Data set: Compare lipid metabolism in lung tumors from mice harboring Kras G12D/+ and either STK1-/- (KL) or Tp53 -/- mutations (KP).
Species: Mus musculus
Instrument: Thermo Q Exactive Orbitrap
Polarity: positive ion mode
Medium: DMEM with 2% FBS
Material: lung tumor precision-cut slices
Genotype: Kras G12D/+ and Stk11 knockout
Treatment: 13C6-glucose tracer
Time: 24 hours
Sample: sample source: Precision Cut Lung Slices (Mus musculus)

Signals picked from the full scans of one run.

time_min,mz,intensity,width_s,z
6.62,521.334,2.1e6,6,1
6.62,298.274,1.4e6,6,1
6.62,280.263,1.2e6,7,1
6.63,488.326,4.3e6,4,1
6.63,364.342,4.3e6,5,1
6.63,652.418,4.1e6,4,1
6.63,347.315,3.6e6,4,1
6.63,444.299,2.9e6,4,1
6.63,532.351,2.3e6,5,1
6.63,511.303,2.2e6,5,1
6.63,391.342,1.8e6,4,1
6.63,493.293,1.2e6,4,-
6.63,339.289,9.6e6,5,1
6.63,452.394,3.1e6,5,1
6.63,408.368,3.0e6,5,1
6.63,342.299,1.4e6,6,1
6.65,581.308,5.9e6,5,1
6.65,500.276,3.4e6,5,1
6.65,386.326,1.6e6,5,1
6.66,599.319,2.8e6,6,1
6.66,655.316,1.2e6,5,1
6.67,584.318,1.2e6,5,1
6.68,332.331,8.9e6,11,1
6.68,509.374,1.7e6,5,1
6.68,485.334,1.6e6,8,1
6.68,507.367,1.3e6,6,-
6.69,524.298,1.1e7,7,1
6.69,487.356,2.4e6,5,1
6.69,410.347,2.2e6,5,1
6.69,476.313,1.5e6,9,1
6.69,511.381,1.4e6,6,-
6.70,482.324,1.4e7,8,1
6.71,403.232,2.0e6,5,1
6.73,499.339,1.9e6,9,-
6.74,519.316,4.5e6,9,1
6.74,532.280,4.4e6,9,-
6.75,688.416,1.9e6,6,1
6.76,553.372,1.8e6,11,1
6.77,455.287,5.2e6,6,1
6.77,474.259,1.3e6,6,1
6.78,511.303,1.4e7,5,1
6.78,493.294,1.3e7,5,-
6.78,339.289,6.8e6,5,1
6.78,475.282,5.3e6,5,1
6.78,533.284,2.9e6,6,1
6.78,499.312,1.5e6,5,1
6.78,349.295,1.3e6,6,1
6.78,517.323,1.3e6,4,-
6.78,366.321,1.2e6,5,1
6.81,559.324,7.7e6,5,1
6.81,332.321,1.6e6,6,1
6.82,424.342,1.4e7,5,1
6.82,542.322,1.1e7,6,1
6.82,545.333,1.8e6,7,1
6.84,452.313,2.5e6,6,1
6.85,571.349,9.8e6,6,1
6.85,574.339,3.3e6,5,1
6.85,592.350,1.5e6,5,1
6.85,574.314,1.5e6,6,1
6.86,448.342,1.1e7,6,1
6.88,485.334,1.0e7,6,1
6.88,509.337,1.9e6,5,1
6.88,305.268,1.5e6,6,1
6.88,569.333,1.3e6,7,1
6.89,504.306,8.1e6,6,1
6.89,387.130,1.2e6,6,1
6.90,517.330,5.2e6,6,1
6.90,528.366,1.2e6,5,1
6.90,556.442,1.5e6,5,1
6.91,500.275,1.2e6,5,1
6.92,481.303,2.8e6,5,-
6.92,337.274,1.2e6,5,1
6.93,508.340,4.0e6,5,1
6.94,505.302,6.2e6,4,1
6.94,529.303,5.5e6,4,1
6.94,524.275,3.1e6,4,1
6.94,313.321,3.1e6,11,-
6.94,548.275,1.5e6,4,1
6.94,277.216,1.5e6,5,1
6.95,412.282,3.1e6,5,1
6.95,361.274,1.9e6,5,1
6.96,410.266,8.7e6,5,1
6.96,445.308,6.2e6,5,1
6.97,311.294,3.0e6,5,1
6.97,486.324,3.7e6,5,1
6.97,504.334,3.7e6,5,1
6.97,512.416,1.6e6,5,1
6.97,332.321,1.6e6,5,1
6.98,590.321,1.2e7,7,1
6.98,593.331,1.4e6,7,1
7.03,443.327,1.2e6,5,1
7.04,582.295,1.6e6,7,-
7.04,558.296,1.6e6,7,-
7.06,326.378,8.6e6,8,1
7.06,341.305,3.6e6,6,1
7.07,468.389,2.0e6,5,1
7.07,356.316,1.7e6,5,1
7.08,480.345,2.1e6,8,1
7.08,422.324,1.3e6,8,-
7.09,570.355,3.4e6,5,1
7.09,548.275,1.2e6,8,1
7.10,481.303,8.1e6,6,1
7.11,509.343,2.3e6,9,1
7.11,511.390,1.1e7,6,1
7.11,513.397,8.3e6,6,1
7.11,510.386,6.6e6,6,-
7.11,506.373,5.0e6,6,-
7.11,515.403,3.3e6,6,-
7.11,503.362,1.9e6,6,-
7.11,524.275,1.9e6,10,1
7.11,484.283,1.2e6,5,1
7.12,509.383,9.0e6,7,-
7.12,507.376,6.4e6,6,-
7.12,504.366,3.0e6,6,-
7.13,508.379,7.1e6,6,-
7.13,505.369,3.6e6,6,-
7.15,508.340,7.7e6,10,-
7.16,424.363,2.0e6,6,1
7.17,452.277,1.2e6,7,-
7.18,528.308,1.6e6,5,1
7.18,547.359,1.3e6,6,-
7.19,555.388,1.3e6,6,1
7.21,546.356,4.6e6,6,-
7.21,534.296,3.6e6,11,1
7.21,436.282,2.2e6,6,1
7.22,457.303,1.1e7,5,1
7.22,521.332,6.5e6,10,1
7.22,542.322,3.2e6,5,1
7.22,590.322,1.7e6,5,1
7.22,316.284,1.4e6,5,1
7.23,313.274,6.3e6,6,1
7.23,476.275,2.9e6,5,1
7.23,566.322,2.5e6,5,1
7.24,329.247,8.1e6,5,1
7.24,580.361,3.5e6,5,1
7.24,373.211,2.1e6,4,1
7.24,421.340,1.4e6,3,1
7.24,648.385,1.3e6,4,1
7.25,399.358,1.0e7,4,1
7.25,594.377,8.0e6,5,1
7.25,592.338,4.0e6,3,1
7.25,341.305,3.5e6,7,1
7.25,307.334,3.4e6,4,1
7.25,289.323,2.7e6,4,1
7.25,363.310,2.0e6,4,1
7.25,380.337,2.0e6,4,-
7.25,623.317,1.8e6,4,1
7.25,343.296,1.5e6,6,-
7.26,601.335,8.7e6,4,1
7.26,282.279,7.8e6,5,1
7.26,300.290,7.3e6,6,1
7.26,573.365,5.7e6,4,1
7.26,586.334,3.2e6,5,1
7.26,604.345,1.6e6,4,1
7.26,293.247,1.2e6,3,1
7.27,285.242,2.2e6,5,1
7.27,288.252,1.1e6,4,1
7.32,504.365,7.2e6,6,-
7.32,478.329,5.9e6,6,-
7.33,506.373,1.4e7,6,-
7.33,505.369,1.0e7,6,-
7.33,515.403,9.2e6,6,1
7.33,503.362,5.1e6,6,-
7.33,404.316,4.4e6,7,1
7.33,481.340,1.1e6,5,-
7.36,479.333,1.5e6,10,-
7.37,322.274,5.4e6,5,1
7.37,370.331,2.6e6,6,1
7.38,546.355,9.8e6,6,1
7.38,528.308,4.9e6,6,1
7.38,525.365,8.9e6,7,-
7.38,549.365,1.7e6,7,1
7.38,305.247,1.6e6,7,1
7.39,495.310,1.6e6,6,-
7.40,315.174,2.2e6,5,1
7.40,513.318,1.9e6,6,-
7.40,475.297,1.5e6,6,1
7.40,515.313,1.3e6,8,2
7.40,319.284,1.2e6,6,1
7.43,436.282,4.6e6,6,1
7.43,467.337,2.7e6,6,1
7.43,471.350,2.2e6,6,1
7.43,424.282,1.2e6,6,-
7.43,298.286,1.2e6,6,-
7.43,296.279,1.2e6,5,-
7.44,285.242,1.2e7,6,1
7.44,288.252,9.7e6,5,1
7.44,306.263,6.2e6,5,1
7.44,313.274,3.2e6,9,1
7.44,465.329,1.7e6,6,-
7.44,444.369,1.5e6,6,1
7.44,439.292,1.1e6,5,-
7.45,303.253,6.6e6,6,1
7.45,476.275,4.9e6,7,1
7.45,469.343,3.0e6,5,1
7.45,520.328,1.6e6,10,-
7.45,328.245,1.6e6,5,-
7.45,479.285,1.4e6,7,1
7.45,506.360,1.3e6,5,1
7.45,463.323,1.2e6,5,-
